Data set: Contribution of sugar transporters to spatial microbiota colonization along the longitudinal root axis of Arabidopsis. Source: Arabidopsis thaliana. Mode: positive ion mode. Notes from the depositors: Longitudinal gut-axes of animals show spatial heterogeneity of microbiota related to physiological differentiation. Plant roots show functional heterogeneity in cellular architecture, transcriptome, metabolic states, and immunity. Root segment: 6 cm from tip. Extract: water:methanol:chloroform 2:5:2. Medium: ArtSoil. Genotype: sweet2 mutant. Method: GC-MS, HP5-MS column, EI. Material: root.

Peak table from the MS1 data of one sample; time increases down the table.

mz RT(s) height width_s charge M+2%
154.0 889 3.1e3 3 - -
273.0 889 1.5e3 2 - -
303.1 889 2.1e3 2 - -
254.0 889 1.3e3 2 - -
299.2 893 5.7e3 2 - -
324.1 894 1.8e3 2 - -
210.0 894 1.7e3 2 - -
293.1 894 3.6e3 2 - -
102.1 894 2.7e3 2 - -
145.0 894 2.4e3 4 - -
332.1 894 2.2e3 2 - -
247.1 894 1.9e3 3 - -
279.1 894 1.9e3 2 - -
347.1 894 1.6e3 2 - -
235.1 894 6.8e3 2 1 14
143.0 894 4.6e3 2 - -
306.1 894 3.9e3 2 - -
243.1 894 2.9e3 3 - -
337.1 894 2.8e3 2 1 18
116.0 894 2.5e3 3 - -
242.0 894 2.5e3 2 - -
244.1 894 2.5e3 2 - -
374.1 894 1.7e3 2 - -
342.1 894 1.6e3 2 - -
294.0 894 1.4e3 2 - -
191.1 894 1.1e4 2 1 16
201.1 894 9.2e3 2 - -
219.1 894 8.7e3 2 - -
230.1 894 8.7e3 2 - -
190.0 894 6.5e3 2 - -
130.0 894 6.3e3 2 - -
100.0 894 5.7e3 3 - -
231.1 894 5.6e3 2 - -
163.0 894 5.3e3 2 1 -
214.1 894 4.6e3 2 - -
308.2 894 4.5e3 2 - -
175.0 894 3.7e3 2 1 -
172.0 894 2.9e3 3 - -
83.0 894 2.6e3 2 - -
173.0 894 2.5e3 2 - -
216.1 894 2.3e3 2 - -
309.1 894 2.3e3 2 1 -
269.0 894 2.3e3 2 - -
215.0 894 2.2e3 2 - -
302.1 894 2.1e3 2 - -
270.0 894 1.9e3 2 - -
96.0 894 1.8e3 6 - -
275.1 894 1.6e3 2 - -
365.1 894 1.6e3 2 1 -
174.0 894 1.5e3 2 - -
228.0 894 1.3e3 2 - -
291.1 895 1.0e4 2 1 -
305.1 895 9.3e3 2 - -
221.0 895 5.6e3 2 - -
177.0 895 5.0e3 2 - -
101.0 895 4.9e3 2 - -
268.1 895 4.4e3 2 - -
234.1 895 4.2e3 2 - -
203.0 895 4.0e3 3 - -
186.1 895 3.6e3 2 - -
274.1 895 3.5e3 2 - -
376.2 895 3.2e3 2 1 18
245.0 895 3.1e3 2 - -
300.1 895 2.8e3 3 1 -
246.1 895 2.7e3 2 - -
232.1 895 2.4e3 2 - -
273.1 895 2.2e3 2 - -
169.0 895 2.2e3 2 - -
344.1 895 2.1e3 2 - -
187.0 895 1.8e3 3 - -
259.0 895 1.8e3 2 - -
222.0 895 1.7e3 2 - -
262.1 895 1.6e3 2 - -
304.1 895 1.6e3 2 - -
265.0 895 1.5e3 2 - -
114.0 895 1.4e3 2 - -
178.0 895 1.3e3 2 - -
202.1 896 5.8e3 2 - -
328.1 896 3.0e3 2 1 -
220.0 897 3.1e3 2 - -
354.1 897 1.3e3 2 - -
280.1 897 4.0e3 2 - -
179.0 897 2.4e3 2 - -
246.0 898 2.0e3 2 - -
157.0 898 4.6e3 2 - -
390.1 898 2.8e3 2 1 22
315.1 898 1.8e3 2 - -
245.1 898 5.3e3 2 - -
299.2 898 2.0e3 2 - -
205.1 901 7.0e3 3 - -
244.0 901 5.9e3 2 - -
206.0 901 1.8e3 3 - -
319.1 901 5.5e3 2 1 19
307.1 901 1.3e3 2 - -
204.1 902 7.5e3 2 - -
160.0 905 1.6e3 2 - -
319.1 905 1.7e3 4 - -
331.1 905 2.8e3 2 - -
117.0 906 9.6e3 2 1 -
359.1 906 4.5e3 2 - -
259.1 906 3.3e3 2 - -
361.1 906 2.6e3 2 1 -
304.1 906 2.4e3 2 - -
260.0 906 2.1e3 2 - -
360.0 906 1.8e3 2 - -
345.1 906 3.4e3 2 - -
449.2 906 3.0e3 2 - -
303.1 906 2.3e3 2 - -
143.0 906 1.8e3 5 - -
305.1 906 1.7e3 4 - -
450.1 906 1.6e3 3 - -
258.0 906 1.6e3 2 - -
346.1 906 1.5e3 3 - -
215.1 906 2.5e3 2 - -
257.0 906 1.4e3 3 - -
265.0 907 2.0e3 2 - -
357.1 907 3.7e3 2 1 -
341.0 908 1.0e4 2 - -
430.1 908 6.8e3 2 - -
505.1 908 4.9e3 2 1 14
431.1 908 4.6e3 2 1 11
204.0 908 4.0e3 3 - -
295.1 908 4.0e3 2 1 23
461.0 908 3.2e3 2 1 -
343.0 908 2.8e3 2 1 -
475.0 908 2.1e3 2 1 -
399.0 908 2.1e3 2 1 -
415.0 908 6.4e3 2 1 30
342.0 908 3.9e3 2 - -
327.0 908 3.5e3 2 - -
266.9 908 2.8e3 2 - -
400.9 908 2.7e3 2 - -
324.9 908 2.2e3 2 1 -
209.0 908 2.0e3 3 1 -
279.0 908 1.3e3 2 - -
208.0 908 2.9e3 3 - -
169.0 910 1.4e3 3 - -
217.1 910 1.2e4 3 1 16
361.1 910 3.4e3 2 1 20
243.0 910 1.7e3 4 - -
319.1 911 1.4e3 3 - -
85.1 916 5.0e3 2 - -
99.1 916 2.5e3 2 - -
97.0 916 1.9e3 5 - -
71.1 916 5.2e3 3 - -
246.0 917 2.7e3 3 1 21
318.1 917 1.6e3 2 - -
227.0 917 2.6e3 2 - -
333.1 919 4.0e3 2 1 22
292.1 920 3.3e3 3 - -
293.1 920 1.9e3 2 - -
319.1 920 6.6e3 2 1 18
361.1 920 6.1e3 2 1 18
101.0 920 3.2e3 2 - -
230.0 920 2.2e3 2 - -
307.1 920 2.1e3 2 1 -
117.0 920 1.1e4 2 1 20
231.1 920 8.9e3 2 1 -
243.1 920 6.3e3 2 - -
169.0 920 5.5e3 2 - -
130.0 920 4.0e3 2 - -
317.1 920 3.6e3 2 - -
175.0 920 2.9e3 2 - -
89.0 920 2.8e3 2 - -
229.1 920 2.7e3 2 - -
116.0 920 2.6e3 3 - -
347.0 920 2.1e3 2 1 -
244.0 920 2.1e3 2 - -
145.0 920 1.9e3 3 - -
170.0 920 1.9e3 2 - -
265.0 920 1.9e3 2 1 -
159.0 920 1.8e3 1 - -
155.0 920 1.8e3 3 - -
171.0 920 1.7e3 2 - -
161.0 920 1.6e3 2 - -
66.9 920 1.4e3 20 - -
242.0 920 1.3e3 2 - -
151.0 920 1.3e3 2 - -
305.1 920 9.2e3 2 - -
203.1 920 8.1e3 2 - -
291.1 920 6.4e3 2 - -
435.2 920 6.1e3 2 1 25
143.0 920 5.6e3 2 - -
345.1 920 5.5e3 2 1 -
190.1 920 5.4e3 2 - -
221.0 920 4.9e3 2 - -
271.1 920 4.4e3 2 1 22
157.0 920 4.3e3 2 - -
306.1 920 3.2e3 2 - -
233.0 920 2.8e3 2 - -
331.1 920 2.3e3 3 - -
332.1 920 2.3e3 2 - -
163.0 920 2.1e3 2 - -
318.1 920 2.1e3 2 - -
113.0 920 2.0e3 3 - -
177.0 920 1.9e3 2 - -
142.0 920 1.5e3 3 - -
215.0 920 1.5e3 2 - -
102.0 920 1.4e3 3 - -
222.0 920 1.3e3 2 - -
245.1 920 2.3e3 2 - -
303.1 920 1.7e3 2 - -
393.1 920 1.6e3 2 - -
247.1 923 1.6e3 2 - -
291.1 923 3.3e3 2 - -
175.1 926 3.1e3 3 - -
348.2 926 3.1e3 2 1 21
423.2 926 2.2e3 2 1 18
201.1 926 2.2e3 5 - -
193.0 926 2.0e3 3 - -
263.1 926 1.9e3 3 - -
219.0 926 1.7e3 3 - -
161.0 926 2.5e3 2 - -
277.1 926 1.7e3 2 - -
237.1 926 6.0e3 2 1 14
333.2 926 3.5e3 2 1 19
203.0 926 2.2e3 2 - -
235.1 926 1.6e3 2 - -
279.1 927 2.0e3 2 - -
382.2 927 1.7e3 2 - -
243.0 928 1.7e3 2 - -
211.0 928 3.4e3 2 1 -
340.0 928 1.3e3 2 - -
447.2 929 4.3e3 2 1 -
225.1 929 1.3e3 3 - -
332.1 929 2.2e3 2 - -
480.1 930 2.1e3 2 1 14
411.1 930 4.2e3 2 1 14
135.0 930 2.7e3 2 - -
327.0 930 1.3e3 3 1 -
116.0 931 5.6e3 2 - -
101.0 932 3.0e3 4 - -
161.0 932 2.8e3 2 - -
361.2 932 2.3e3 3 1 17
262.1 932 1.4e3 2 - -
160.1 932 3.5e3 2 - -
374.2 932 1.8e3 1 1 27
144.0 932 1.4e3 2 - -
190.0 933 3.2e3 2 - -
130.0 933 3.5e3 2 - -
231.0 933 2.0e3 3 - -
203.0 933 1.6e3 3 - -
204.1 933 1.1e4 2 - -
359.1 933 1.0e4 2 1 -
277.1 933 9.7e3 2 - -
129.0 933 8.3e3 2 - -
191.1 933 7.5e3 3 - -
157.0 933 6.9e3 2 1 14
331.1 933 6.4e3 2 1 -
229.1 933 6.1e3 2 - -
143.0 933 5.0e3 2 - -
278.1 933 3.8e3 2 - -
345.1 933 3.4e3 2 - -
245.0 933 3.3e3 2 - -
102.0 933 2.2e3 3 - -
346.1 933 1.6e3 2 - -
163.0 933 1.4e3 3 - -
523.2 933 1.3e3 2 1 -
269.0 933 1.3e3 2 - -
433.2 933 9.8e3 2 1 -
435.2 933 6.6e3 2 1 23
221.1 933 6.5e3 4 1 18
291.1 933 4.1e3 2 - -
220.0 933 2.9e3 2 - -
175.1 933 2.5e3 3 - -
423.2 933 2.1e3 2 1 25
279.1 933 2.1e3 2 - -
230.1 933 2.0e3 2 - -
407.1 933 1.9e3 2 1 -
406.1 933 1.9e3 2 - -
405.1 933 1.6e3 2 - -
379.1 933 1.5e3 2 - -
394.1 933 1.5e3 2 - -
171.0 933 1.3e3 4 - -
247.1 933 1.3e3 3 - -
192.0 933 1.8e3 3 - -
169.0 933 1.5e3 2 - -
265.0 933 1.4e3 2 1 -
297.0 934 2.2e3 3 1 -
270.2 935 3.4e3 2 - -
295.0 935 2.7e3 4 1 -
140.0 936 3.0e3 2 - -
290.0 936 3.1e3 2 - -
246.1 936 4.2e3 2 - -
247.0 936 1.4e3 2 - -
84.1 938 9.7e3 2 - -
99.0 938 8.3e3 2 - -
109.1 938 8.0e3 2 - -
85.1 938 7.8e3 2 - -
135.1 938 5.4e3 2 1 -
93.1 938 4.9e3 2 - -
101.0 938 4.7e3 2 - -
199.1 938 4.6e3 2 - -
96.1 938 4.3e3 2 - -
121.1 938 4.1e3 2 1 -
195.1 938 3.9e3 2 - -
82.0 938 3.8e3 2 - -
125.1 938 3.6e3 2 - -
68.1 938 3.4e3 2 - -
91.0 938 3.3e3 2 - -
154.1 938 3.1e3 2 - -
123.1 938 2.9e3 2 - -
272.2 938 2.8e3 2 - -
182.1 938 2.5e3 2 - -
139.1 938 2.5e3 2 - -
153.1 938 2.3e3 2 - -
168.1 938 1.9e3 2 - -
167.1 938 1.8e3 2 - -
137.0 938 1.7e3 2 - -
196.1 938 1.6e3 2 - -
67.0 938 1.2e4 2 - -
171.1 938 1.2e4 2 - -
257.1 938 1.1e4 2 - -
72.1 938 1.1e4 2 - -
71.1 938 1.1e4 2 - -
105.0 938 1.0e4 2 - -
111.1 938 9.7e3 2 - -
61.0 938 9.2e3 2 1 8
299.2 938 8.2e3 2 1 9
89.0 938 8.0e3 2 - -
227.1 938 6.6e3 2 - -
70.1 938 6.6e3 2 - -
213.1 938 6.2e3 2 1 -
188.1 938 6.1e3 2 - -
215.1 938 6.1e3 2 - -
112.1 938 6.0e3 2 - -
157.0 938 5.6e3 2 - -
173.0 938 5.6e3 2 - -
241.1 938 4.8e3 2 - -
283.2 938 4.6e3 2 - -
115.0 938 4.6e3 2 - -
216.1 938 3.9e3 3 - -
174.1 938 3.7e3 2 - -
107.0 938 3.4e3 2 - -
87.0 938 3.3e3 2 - -
255.1 938 3.3e3 2 - -
172.0 938 3.1e3 2 - -
86.0 938 3.1e3 2 - -
113.0 938 2.9e3 2 - -
311.2 938 2.8e3 2 - -
209.0 938 2.4e3 3 - -
155.0 938 2.3e3 2 - -
88.0 938 2.0e3 2 - -
106.0 938 2.0e3 4 - -
110.0 938 2.0e3 2 - -
163.1 938 1.9e3 1 - -
284.2 938 1.6e3 1 - -
242.1 938 1.6e3 2 - -
181.1 938 1.5e3 2 - -
94.0 938 1.5e3 1 - -
158.0 938 1.4e3 2 - -
238.1 938 1.3e3 2 - -
200.1 938 1.3e3 2 - -
177.0 938 1.3e3 2 - -
361.2 938 5.6e3 1 1 19
327.2 938 4.2e3 2 - -
258.1 938 3.8e3 2 - -
228.1 938 2.0e3 1 - -
141.0 938 1.8e3 3 - -
89.9 938 1.5e3 2 - -
169.0 938 2.6e3 2 - -
259.1 939 1.8e3 2 - -
331.1 939 1.9e3 3 - -
205.1 942 5.8e3 3 - -
307.1 942 2.3e3 2 - -
319.1 942 6.1e3 2 1 23
305.1 942 5.7e3 2 - -
306.1 942 2.3e3 3 - -
277.1 942 1.8e3 2 - -
433.1 942 1.4e3 2 1 -
333.1 942 7.1e3 2 1 19
292.1 942 6.8e3 2 1 18
359.1 942 1.5e3 2 - -
318.0 942 1.3e3 2 - -
201.1 944 2.0e3 2 - -
204.0 944 6.7e3 3 - -
234.0 944 3.6e3 2 1 -
206.0 944 2.6e3 4 - -
264.0 944 2.3e3 2 - -
220.1 944 2.0e3 2 - -
146.0 945 2.3e3 2 - -
144.0 948 1.5e3 2 - -
289.1 952 1.8e3 2 - -
200.0 952 1.4e3 2 - -
156.0 953 3.6e3 2 - -
128.0 953 1.7e3 4 - -
155.0 953 2.0e3 2 - -
354.1 953 2.6e3 2 - -
292.1 955 1.6e3 2 - -
333.1 955 3.6e3 2 1 23
174.0 956 1.6e3 3 - -
359.1 956 5.1e3 3 1 -
173.0 956 3.1e3 3 - -
100.0 956 8.7e3 3 - -
374.1 956 3.9e3 2 1 24
175.0 956 2.3e3 5 - -
101.0 957 3.4e3 3 - -
188.0 957 2.0e3 3 - -
116.0 957 3.1e3 3 - -
171.0 960 3.8e3 3 - -
